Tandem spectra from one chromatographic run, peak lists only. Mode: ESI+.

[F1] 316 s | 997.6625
{"msms": [[253.196, 52], [273.219, 67], [383.330, 102], [401.339, 163], [402.343, 56], [409.310, 441], [410.313, 128], [423.327, 49], [427.319, 999], [428.324, 285], [443.310, 59], [445.329, 593], [446.332, 192], [459.345, 92], [463.289, 228], [464.287, 81], [481.298, 663], [482.300, 179]]}

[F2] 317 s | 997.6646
{"msms": [[271.204, 59], [273.222, 67], [383.329, 74], [401.338, 166], [409.310, 359], [410.314, 121], [427.319, 999], [428.322, 227], [429.332, 62], [443.318, 91], [445.330, 666], [446.331, 193], [459.349, 71], [463.285, 182], [464.290, 73], [481.299, 519], [482.304, 158], [483.303, 52]]}

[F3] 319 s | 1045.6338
{"msms": [[271.207, 67], [383.328, 121], [401.340, 312], [402.342, 93], [413.342, 103], [417.336, 79], [454.388, 107], [459.346, 186], [463.285, 221], [464.289, 69], [475.286, 74], [477.302, 67], [481.297, 999], [482.298, 276], [483.300, 83], [493.299, 315], [494.301, 87], [539.303, 79]]}

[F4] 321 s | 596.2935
{"msms": [[555.267, 185], [573.278, 999], [574.283, 291], [575.277, 112], [591.287, 63], [596.297, 40]]}

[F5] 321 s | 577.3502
{"msms": [[137.043, 141], [145.099, 156], [147.115, 141], [187.149, 149], [213.163, 254], [215.188, 144], [365.309, 316], [383.333, 656], [384.338, 182], [401.341, 584], [402.340, 282], [463.289, 999], [464.296, 251], [481.286, 473], [482.291, 194], [521.306, 235], [522.310, 259], [575.255, 175]]}

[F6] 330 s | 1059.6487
{"msms": [[123.117, 197], [255.212, 136], [271.204, 325], [273.221, 260], [379.335, 97], [395.329, 110], [397.345, 400], [398.351, 123], [413.339, 282], [414.346, 108], [415.354, 285], [416.360, 95], [475.284, 210], [477.301, 576], [478.307, 195], [493.298, 999], [494.302, 334], [495.309, 273]]}

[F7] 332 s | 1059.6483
{"msms": [[123.117, 170], [255.211, 159], [271.206, 270], [273.222, 221], [379.330, 112], [397.344, 532], [398.350, 146], [413.340, 306], [415.355, 455], [416.361, 114], [417.339, 95], [475.287, 241], [477.302, 689], [478.303, 242], [493.296, 999], [494.299, 305], [495.307, 468], [496.319, 100]]}

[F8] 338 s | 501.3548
{"msms": [[135.116, 66], [145.106, 93], [159.068, 54], [159.118, 59], [161.130, 64], [173.123, 50], [174.141, 53], [185.132, 80], [187.149, 79], [197.100, 52], [218.192, 59], [283.245, 73], [287.232, 52], [299.233, 78], [383.312, 53], [483.334, 135], [499.335, 125], [501.353, 999]]}

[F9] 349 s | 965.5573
{"msms": [[321.184, 61], [337.176, 999], [338.180, 240], [339.192, 193], [340.195, 41]]}

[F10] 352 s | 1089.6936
{"msms": [[273.219, 70], [327.268, 57], [339.194, 49], [393.352, 318], [394.357, 76], [411.360, 798], [412.365, 227], [429.371, 299], [430.372, 107], [447.383, 62], [457.326, 65], [459.341, 51], [491.319, 999], [492.323, 343], [493.321, 110], [507.310, 46], [509.327, 122], [545.358, 57]]}

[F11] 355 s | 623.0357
{"msms": [[289.950, 68], [331.955, 100], [351.963, 102], [393.970, 174], [413.976, 181], [415.974, 143], [455.988, 228], [457.984, 74], [475.992, 218], [477.990, 418], [478.990, 66], [540.006, 999], [541.013, 127], [558.018, 297], [583.290, 93], [601.303, 140], [619.323, 148], [623.034, 975]]}

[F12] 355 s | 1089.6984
{"msms": [[255.212, 62], [273.220, 62], [311.272, 57], [339.192, 126], [341.205, 101], [393.349, 193], [394.353, 70], [411.360, 821], [412.364, 268], [429.372, 312], [430.377, 63], [457.325, 66], [491.317, 999], [492.323, 383], [493.317, 98], [509.326, 263], [510.325, 65], [545.348, 56]]}

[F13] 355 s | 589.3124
{"msms": [[140.065, 17], [142.940, 343], [144.938, 20], [271.159, 21], [271.208, 17], [339.134, 18], [339.201, 45], [469.376, 15], [587.228, 16], [587.304, 42], [589.312, 999]]}

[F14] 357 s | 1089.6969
{"msms": [[255.205, 53], [311.276, 72], [339.189, 61], [341.210, 153], [393.349, 160], [394.350, 69], [411.359, 851], [412.365, 261], [429.372, 394], [430.372, 114], [447.380, 53], [457.331, 55], [491.319, 999], [492.322, 336], [493.311, 101], [507.315, 60], [509.327, 404], [510.335, 120]]}

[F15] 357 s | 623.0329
{"msms": [[289.944, 68], [329.957, 47], [331.954, 96], [351.967, 60], [393.973, 203], [413.970, 113], [415.973, 130], [455.985, 147], [457.989, 51], [475.996, 181], [477.990, 305], [540.009, 999], [541.010, 110], [558.015, 245], [583.293, 67], [601.307, 94], [619.320, 81], [623.031, 755]]}

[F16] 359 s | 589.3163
{"msms": [[109.091, 25], [133.097, 26], [142.901, 25], [142.938, 433], [144.938, 79], [149.131, 41], [160.949, 33], [273.132, 51], [287.203, 41], [376.266, 26], [400.317, 30], [453.306, 34], [455.317, 90], [457.328, 35], [473.326, 46], [489.288, 26], [587.305, 68], [589.315, 999]]}

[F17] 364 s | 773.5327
{"msms": [[323.139, 56], [323.194, 472], [324.201, 87], [327.229, 66], [333.151, 50], [339.195, 157], [341.209, 999], [342.216, 167], [343.225, 53], [455.314, 768], [456.317, 306], [457.327, 340], [458.332, 89], [469.279, 48], [469.322, 148], [470.338, 98], [471.346, 92], [473.319, 104]]}

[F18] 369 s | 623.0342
{"msms": [[289.946, 96], [290.929, 75], [291.944, 55], [331.948, 117], [351.959, 99], [393.972, 171], [413.981, 169], [415.977, 135], [455.990, 228], [457.986, 77], [475.996, 216], [477.989, 441], [540.009, 999], [541.011, 106], [557.285, 56], [558.018, 374], [575.290, 107], [623.034, 910]]}

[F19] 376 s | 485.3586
{"msms": [[105.069, 25], [107.083, 38], [109.105, 21], [133.107, 27], [135.117, 44], [145.097, 37], [147.118, 65], [159.122, 21], [161.128, 35], [199.147, 45], [202.168, 26], [209.134, 22], [213.173, 26], [215.184, 39], [275.128, 25], [341.175, 21], [483.344, 260], [485.358, 999]]}

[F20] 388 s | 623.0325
{"msms": [[287.944, 83], [289.948, 106], [290.928, 71], [291.937, 68], [331.952, 111], [351.958, 125], [352.946, 65], [393.968, 226], [413.975, 153], [415.972, 143], [455.984, 277], [457.980, 63], [475.990, 305], [477.988, 449], [540.005, 999], [541.009, 158], [558.015, 392], [623.032, 908]]}

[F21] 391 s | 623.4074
{"msms": [[285.259, 148], [289.942, 95], [321.181, 153], [323.195, 328], [324.200, 107], [331.951, 90], [341.207, 787], [342.207, 188], [351.961, 103], [393.971, 246], [413.980, 139], [415.971, 163], [455.987, 159], [475.993, 221], [477.991, 372], [540.005, 999], [541.015, 134], [558.018, 346]]}

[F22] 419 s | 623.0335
{"msms": [[289.945, 82], [331.953, 153], [351.958, 91], [373.963, 66], [393.971, 223], [413.979, 151], [415.934, 69], [415.974, 134], [455.984, 191], [457.982, 75], [475.998, 231], [477.988, 393], [478.991, 68], [540.006, 999], [541.008, 96], [558.013, 295], [559.016, 56], [623.031, 895]]}

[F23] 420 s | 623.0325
{"msms": [[269.936, 66], [287.945, 75], [289.948, 101], [329.961, 64], [331.958, 134], [351.963, 77], [353.953, 84], [393.972, 261], [413.977, 191], [415.977, 178], [455.987, 237], [457.981, 90], [475.992, 297], [477.989, 532], [540.006, 999], [541.008, 154], [558.015, 407], [623.032, 891]]}

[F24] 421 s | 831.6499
{"msms": [[184.075, 166], [251.202, 47], [301.125, 51], [301.144, 61], [401.228, 43], [415.243, 53], [427.318, 912], [428.232, 41], [428.317, 417], [429.256, 999], [429.331, 45], [430.267, 150], [497.289, 48]]}

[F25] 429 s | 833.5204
{"msms": [[301.140, 99], [315.122, 81], [427.244, 999], [428.247, 293], [429.256, 716], [430.262, 168]]}

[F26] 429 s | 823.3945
{"msms": [[184.069, 56], [301.143, 75], [302.142, 44], [315.117, 69], [419.131, 43], [427.243, 589], [428.247, 152], [429.258, 999], [430.265, 157]]}

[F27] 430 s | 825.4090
{"msms": [[184.077, 59], [301.141, 68], [317.136, 41], [419.137, 94], [427.242, 271], [428.250, 75], [429.261, 999], [430.265, 269]]}

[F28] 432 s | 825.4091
{"msms": [[184.074, 131], [189.015, 52], [301.137, 144], [317.141, 55], [427.242, 170], [429.259, 999], [430.264, 279]]}

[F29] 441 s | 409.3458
{"msms": [[105.071, 181], [123.084, 62], [133.098, 62], [147.112, 51], [149.024, 999], [150.030, 137], [159.114, 53], [165.071, 55], [173.132, 54], [179.090, 70], [184.077, 70], [185.129, 76], [187.156, 55], [194.109, 72], [255.196, 80], [261.071, 88], [264.268, 89], [369.138, 59]]}

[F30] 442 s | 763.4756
{"msms": [[184.073, 71], [301.141, 80], [317.135, 97], [357.202, 80], [427.243, 163], [428.244, 65], [429.258, 999], [430.263, 272], [433.154, 99]]}

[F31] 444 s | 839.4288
{"msms": [[184.068, 108], [226.954, 53], [301.143, 138], [315.116, 66], [317.144, 44], [427.239, 831], [428.247, 192], [429.192, 112], [429.260, 999], [430.263, 197], [433.143, 94], [509.328, 42], [652.558, 52]]}

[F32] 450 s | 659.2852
{"msms": [[285.104, 22], [301.095, 16], [321.116, 18], [321.178, 66], [322.190, 27], [323.195, 18], [337.174, 16], [339.141, 22], [339.195, 86], [347.255, 20], [357.204, 58], [358.180, 23], [359.183, 19], [361.171, 18], [656.387, 18], [657.364, 38], [657.413, 57], [659.286, 999]]}

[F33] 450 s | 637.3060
{"msms": [[147.117, 156], [189.163, 52], [239.044, 139], [295.111, 49], [336.966, 55], [337.025, 564], [338.034, 44], [393.085, 681], [394.084, 82], [469.119, 144], [525.181, 546], [526.186, 152], [581.242, 999], [582.242, 317], [583.253, 63]]}

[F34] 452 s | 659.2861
{"msms": [[248.888, 89], [269.195, 79], [321.032, 72], [321.180, 346], [322.158, 107], [322.199, 113], [327.161, 99], [339.113, 82], [339.196, 537], [340.192, 123], [341.225, 111], [342.205, 78], [351.209, 80], [357.204, 234], [441.312, 83], [656.398, 115], [657.390, 285], [659.288, 999]]}

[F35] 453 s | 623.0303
{"msms": [[289.943, 66], [290.934, 71], [291.937, 84], [329.955, 64], [331.949, 105], [351.952, 72], [352.947, 62], [353.961, 63], [393.969, 170], [413.965, 123], [415.972, 165], [455.991, 174], [475.990, 202], [477.989, 427], [540.006, 999], [541.010, 93], [558.019, 322], [623.033, 885]]}

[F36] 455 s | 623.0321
{"msms": [[125.993, 66], [287.944, 78], [289.948, 86], [291.931, 72], [331.956, 107], [351.960, 104], [393.972, 276], [413.980, 147], [415.968, 132], [455.989, 221], [457.990, 91], [475.989, 289], [477.985, 394], [540.006, 999], [541.009, 131], [558.024, 368], [559.020, 66], [623.028, 902]]}

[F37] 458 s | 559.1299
{"msms": [[140.064, 29], [142.937, 67], [148.130, 19], [192.138, 18], [225.054, 21], [239.080, 22], [271.091, 20], [338.266, 19], [469.357, 22], [476.288, 28], [476.340, 19], [557.217, 19], [557.365, 34], [559.130, 999]]}

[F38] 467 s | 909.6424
{"msms": [[138.092, 48], [158.955, 47], [200.947, 79], [216.927, 66], [226.959, 132], [267.146, 47], [291.189, 50], [353.212, 49], [385.238, 57], [399.304, 52], [469.300, 92], [470.307, 72], [471.312, 56], [571.318, 77], [577.291, 57], [831.560, 60], [843.596, 47], [909.651, 999]]}

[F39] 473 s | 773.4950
{"msms": [[171.003, 42], [184.074, 202], [287.130, 45], [301.141, 46], [385.226, 45], [397.233, 999], [398.236, 236], [399.247, 783], [400.253, 150]]}

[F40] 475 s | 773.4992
{"msms": [[184.073, 72], [397.232, 559], [398.234, 148], [399.248, 999], [400.253, 222]]}

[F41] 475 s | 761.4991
{"msms": [[184.072, 217], [287.120, 55], [301.136, 44], [385.233, 894], [386.235, 315], [387.240, 46], [397.232, 263], [398.240, 121], [399.248, 999], [400.255, 247], [401.254, 59]]}

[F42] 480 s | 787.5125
{"msms": [[184.074, 522], [189.014, 61], [301.140, 251], [302.146, 42], [399.248, 999], [400.250, 227], [411.250, 513], [412.254, 146], [413.264, 503], [414.265, 105]]}

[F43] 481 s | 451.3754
{"msms": [[135.117, 21], [147.122, 23], [191.114, 36], [216.917, 20], [223.099, 23], [301.137, 21], [389.344, 27], [413.266, 23], [449.324, 27], [449.365, 32], [451.374, 999]]}

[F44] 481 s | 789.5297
{"msms": [[184.076, 340], [301.144, 163], [399.249, 999], [400.253, 260], [401.254, 43], [411.249, 300], [412.253, 86], [413.265, 859], [414.267, 216], [415.271, 45]]}

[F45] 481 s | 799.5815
{"msms": [[184.074, 589], [185.078, 52], [287.128, 49], [301.140, 101], [399.159, 54], [399.249, 999], [400.250, 242], [401.263, 60], [401.341, 231], [402.355, 47], [411.247, 390], [412.253, 131], [413.265, 667], [414.270, 53], [423.309, 41]]}

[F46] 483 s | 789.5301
{"msms": [[184.073, 103], [301.141, 87], [399.249, 994], [400.253, 262], [411.248, 64], [413.264, 999], [414.267, 241], [415.270, 49]]}

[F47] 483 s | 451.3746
{"msms": [[135.114, 29], [171.007, 33], [173.124, 28], [183.062, 38], [259.159, 40], [301.141, 100], [385.221, 44], [411.207, 27], [411.255, 64], [413.196, 50], [413.263, 435], [414.238, 31], [417.297, 30], [451.378, 999]]}

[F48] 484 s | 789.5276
{"msms": [[184.075, 84], [301.140, 85], [399.249, 886], [400.253, 239], [401.259, 43], [413.265, 999], [414.267, 248], [415.269, 48]]}

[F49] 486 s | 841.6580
{"msms": [[184.073, 118], [413.269, 98], [451.374, 999], [452.375, 295], [453.384, 44]]}

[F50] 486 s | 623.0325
{"msms": [[289.944, 100], [291.940, 64], [309.957, 54], [331.952, 96], [351.964, 175], [371.963, 58], [393.965, 272], [413.974, 216], [414.965, 54], [415.971, 113], [455.986, 249], [457.989, 58], [475.996, 225], [477.992, 407], [540.003, 794], [541.012, 109], [558.014, 355], [623.029, 999]]}

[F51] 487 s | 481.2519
{"msms": [[147.118, 45], [183.006, 45], [301.143, 193], [413.113, 44], [413.180, 80], [413.265, 999], [414.257, 210], [415.242, 42], [441.299, 49], [441.335, 109], [447.353, 101]]}

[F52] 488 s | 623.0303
{"msms": [[125.991, 77], [267.946, 92], [289.949, 79], [331.951, 104], [351.964, 149], [373.965, 88], [393.975, 272], [413.981, 161], [415.974, 175], [455.979, 284], [475.948, 80], [475.994, 313], [477.929, 98], [477.984, 377], [540.004, 907], [541.016, 130], [558.008, 325], [623.033, 999]]}

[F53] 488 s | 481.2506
{"msms": [[119.088, 50], [149.008, 41], [159.089, 52], [189.018, 75], [301.139, 120], [302.149, 49], [413.263, 999], [414.177, 57], [414.207, 50], [414.272, 369], [415.276, 60], [440.323, 41], [441.333, 192], [442.338, 78], [447.344, 101], [479.350, 54]]}

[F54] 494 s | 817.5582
{"msms": [[184.073, 404], [185.076, 41], [189.017, 43], [226.951, 48], [301.137, 136], [413.167, 47], [413.264, 999], [414.268, 312], [415.272, 41], [425.263, 79], [427.280, 844], [428.287, 252], [429.243, 48]]}

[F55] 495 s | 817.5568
{"msms": [[184.073, 171], [301.140, 132], [413.264, 999], [414.267, 290], [415.268, 48], [425.262, 70], [427.280, 866], [428.284, 215]]}

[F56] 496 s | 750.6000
{"msms": [[189.017, 43], [226.954, 42], [301.139, 161], [413.264, 999], [414.266, 305], [415.271, 54]]}

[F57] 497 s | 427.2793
{"msms": [[121.107, 50], [147.116, 62], [158.967, 66], [171.001, 59], [189.087, 61], [199.081, 61], [211.130, 67], [301.144, 123], [302.164, 74], [315.150, 176], [427.275, 999]]}

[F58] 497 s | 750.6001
{"msms": [[184.074, 53], [226.951, 76], [301.139, 110], [413.264, 999], [414.268, 287], [415.276, 49]]}

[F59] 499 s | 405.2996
{"msms": [[149.023, 999], [149.090, 48], [150.028, 138], [174.142, 42], [184.070, 207], [264.269, 122], [403.293, 42]]}

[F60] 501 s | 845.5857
{"msms": [[184.070, 75], [413.264, 120], [427.280, 960], [428.283, 264], [429.286, 52], [441.296, 999], [442.296, 279]]}

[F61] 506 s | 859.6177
{"msms": [[184.073, 194], [226.920, 61], [226.951, 89], [310.928, 68], [336.914, 56], [413.269, 173], [427.287, 107], [428.290, 53], [441.238, 228], [441.291, 999], [442.303, 200], [443.276, 50], [446.904, 99], [451.385, 70], [467.318, 77], [467.374, 123], [469.315, 72], [477.354, 54]]}

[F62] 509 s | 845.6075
{"msms": [[184.074, 272], [200.953, 101], [252.864, 67], [301.138, 81], [413.264, 423], [414.276, 173], [419.348, 121], [425.261, 80], [427.197, 81], [427.278, 999], [428.276, 314], [439.345, 74], [441.295, 958], [442.302, 260], [453.339, 105], [455.302, 175], [843.496, 87], [843.576, 155]]}

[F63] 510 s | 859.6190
{"msms": [[158.961, 63], [184.080, 67], [200.952, 101], [226.950, 76], [269.979, 54], [301.139, 94], [315.155, 62], [352.894, 56], [403.352, 57], [413.273, 213], [427.272, 84], [437.198, 69], [441.232, 190], [441.298, 999], [442.297, 212], [443.305, 73], [467.356, 56], [469.325, 57]]}

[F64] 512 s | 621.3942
{"msms": [[204.977, 124], [319.218, 85], [331.949, 175], [339.182, 121], [351.965, 97], [353.939, 88], [393.961, 141], [393.983, 138], [413.972, 106], [415.976, 151], [455.986, 242], [475.999, 307], [477.988, 369], [539.862, 87], [540.002, 999], [541.011, 158], [558.019, 420], [619.373, 104]]}

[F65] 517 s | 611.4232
{"msms": [[164.925, 49], [200.953, 999], [204.982, 41], [216.933, 68], [226.948, 116], [268.945, 61], [295.160, 43], [299.202, 41], [336.887, 61], [336.932, 68], [339.201, 41], [353.150, 50], [433.379, 61], [472.886, 45], [539.406, 97], [609.389, 90], [609.434, 133], [611.430, 542]]}

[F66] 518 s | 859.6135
{"msms": [[200.957, 49], [226.953, 66], [301.134, 60], [413.262, 999], [414.261, 240], [415.275, 70], [427.275, 278], [428.283, 92], [431.338, 50], [433.364, 570], [434.358, 159], [441.267, 52], [441.298, 121], [455.309, 739], [456.316, 169], [457.308, 54], [469.346, 255], [471.328, 80]]}

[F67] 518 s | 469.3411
{"msms": [[186.895, 53], [231.177, 53], [251.152, 65], [258.825, 57], [330.142, 60], [426.349, 69], [433.361, 999], [434.380, 271], [435.381, 64], [466.400, 132], [467.404, 109]]}

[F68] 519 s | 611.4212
{"msms": [[135.002, 56], [200.953, 999], [226.947, 62], [268.929, 47], [270.982, 49], [336.920, 229], [339.198, 65], [341.215, 43], [433.367, 80], [539.422, 41], [608.397, 45], [609.396, 175], [611.414, 444]]}

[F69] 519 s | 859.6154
{"msms": [[184.078, 41], [226.957, 76], [301.143, 43], [413.268, 571], [414.262, 142], [415.272, 42], [427.281, 155], [433.364, 356], [434.373, 51], [441.293, 999], [442.297, 310], [443.292, 53], [455.248, 47], [455.311, 273], [456.311, 102], [469.337, 82], [857.207, 41]]}

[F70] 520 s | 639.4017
{"msms": [[158.960, 43], [200.960, 123], [283.265, 63], [321.113, 43], [321.179, 999], [322.174, 155], [323.198, 282], [324.201, 144], [339.124, 55], [339.193, 754], [340.199, 216], [341.212, 95], [357.204, 44], [511.336, 43], [637.359, 57], [637.412, 50], [637.449, 70], [639.395, 75]]}

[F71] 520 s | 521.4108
{"msms": [[111.053, 48], [184.889, 93], [200.942, 71], [227.176, 48], [247.936, 51], [268.301, 86], [377.234, 53], [377.302, 246], [378.299, 165], [455.297, 89], [477.335, 49], [478.344, 46], [519.229, 58], [519.386, 87], [521.415, 999]]}

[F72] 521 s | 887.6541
{"msms": [[200.953, 157], [226.953, 162], [413.266, 132], [433.363, 875], [434.360, 207], [435.342, 129], [441.217, 182], [441.298, 999], [442.302, 271], [443.282, 83], [453.278, 128], [455.317, 266], [456.320, 133], [469.335, 339], [470.339, 108], [471.301, 105], [521.427, 112], [683.378, 119]]}

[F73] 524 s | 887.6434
{"msms": [[200.955, 47], [226.945, 103], [242.943, 51], [310.931, 43], [329.165, 82], [352.896, 52], [385.240, 63], [427.270, 41], [433.371, 126], [441.297, 910], [442.295, 257], [443.259, 55], [443.300, 60], [455.303, 51], [469.211, 41], [469.323, 999], [470.325, 272], [472.347, 46]]}

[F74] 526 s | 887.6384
{"msms": [[158.974, 51], [174.954, 51], [200.949, 91], [226.949, 108], [329.168, 55], [378.911, 66], [433.352, 96], [434.296, 52], [441.225, 85], [441.297, 876], [442.302, 252], [443.317, 80], [469.327, 999], [470.331, 281], [471.356, 53], [473.280, 52], [479.400, 142], [510.369, 61]]}

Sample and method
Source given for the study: animalia
Mass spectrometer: maXis
Preparation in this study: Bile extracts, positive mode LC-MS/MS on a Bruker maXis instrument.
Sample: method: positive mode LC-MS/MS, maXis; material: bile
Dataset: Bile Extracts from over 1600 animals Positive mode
